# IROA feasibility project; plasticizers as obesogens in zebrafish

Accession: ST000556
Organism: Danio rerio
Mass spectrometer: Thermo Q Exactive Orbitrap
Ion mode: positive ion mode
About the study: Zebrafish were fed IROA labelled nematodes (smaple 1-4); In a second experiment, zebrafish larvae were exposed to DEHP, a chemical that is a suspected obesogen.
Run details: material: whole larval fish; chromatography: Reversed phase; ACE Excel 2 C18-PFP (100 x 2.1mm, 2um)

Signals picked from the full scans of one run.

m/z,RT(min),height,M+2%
284.206,7.07,9.1e4,-
99.512,7.07,3.2e5,-
90.548,7.07,8.3e4,-
136.073,7.08,2.3e5,-
113.059,7.09,2.9e5,-
126.039,7.09,7.4e4,-
114.531,7.09,4.6e4,-
123.536,7.09,4.6e4,-
208.133,7.09,1.1e5,-
120.081,7.10,5.5e4,-
372.178,7.10,6.3e4,-
186.019,7.10,4.9e4,-
495.206,7.14,4.9e4,-
212.206,7.14,5.5e4,-
229.154,7.16,1.2e5,-
88.076,7.17,1.1e5,-
184.096,7.18,1.8e5,-
90.503,7.18,9.0e4,-
359.196,7.18,5.8e4,-
141.806,7.18,6.2e4,-
275.109,7.18,4.5e4,-
152.947,7.18,4.5e4,-
89.507,7.19,1.8e5,-
90.521,7.20,9.7e4,-
83.536,7.20,8.8e4,-
402.667,7.21,8.8e4,-
138.091,7.22,6.4e4,-
83.037,7.22,8.0e4,-
231.170,7.22,4.7e4,-
281.428,7.22,4.2e4,-
431.178,7.23,2.3e5,-
300.436,7.23,1.1e5,-
214.646,7.23,6.2e4,-
203.091,7.23,4.2e4,-
450.151,7.23,4.1e4,-
181.083,7.24,9.1e4,-
141.091,7.24,7.6e4,-
122.547,7.25,3.0e5,-
90.548,7.25,8.9e4,-
77.999,7.26,5.9e4,-
201.620,7.26,4.2e4,-
232.633,7.27,9.3e4,-
229.154,7.28,2.7e5,-
102.091,7.29,8.8e4,-
177.113,7.29,8.0e4,-
90.506,7.29,5.4e4,-
90.521,7.29,8.4e4,-
207.639,7.29,6.9e4,-
90.549,7.29,8.6e4,-
353.218,7.29,4.3e4,-
238.415,7.31,2.1e5,-
675.280,7.31,1.1e5,-
357.117,7.31,8.1e4,-
173.030,7.31,5.7e4,-
189.076,7.31,4.4e4,-
171.065,7.31,4.4e4,-
155.041,7.31,4.2e4,-
83.037,7.33,7.2e4,-
70.514,7.33,4.4e4,-
229.154,7.33,3.0e5,-
305.156,7.33,2.1e5,-
283.174,7.33,2.1e5,-
89.507,7.33,1.7e5,-
161.064,7.33,7.1e4,-
96.526,7.33,4.8e4,-
328.232,7.33,4.3e4,-
258.181,7.34,5.0e4,-
223.093,7.35,1.8e5,-
183.101,7.35,6.8e4,-
246.169,7.35,4.2e4,-
146.980,7.35,1.6e5,-
92.522,7.36,3.5e5,-
345.152,7.36,7.2e4,-
253.117,7.37,9.6e4,-
90.504,7.37,8.3e4,-
225.109,7.37,6.3e4,-
224.613,7.37,4.6e4,-
139.123,7.38,6.6e4,-
218.066,7.39,9.6e4,-
167.035,7.39,8.0e4,-
108.518,7.39,6.1e4,-
189.056,7.39,5.8e4,-
340.063,7.39,5.8e4,-
97.029,7.39,4.6e4,-
167.526,7.39,3.5e5,-
613.171,7.39,3.1e5,-
341.155,7.39,2.9e5,-
591.191,7.39,2.8e5,8
334.054,7.39,2.5e5,9
232.155,7.39,2.2e5,-
180.051,7.39,2.0e5,-
462.619,7.39,1.6e5,-
186.039,7.39,1.4e5,-
190.036,7.39,1.3e5,-
219.075,7.39,9.9e4,-
194.067,7.39,8.6e4,-
137.515,7.39,6.8e4,-
323.057,7.39,6.3e4,-
199.041,7.39,6.0e4,-
208.082,7.39,5.6e4,-
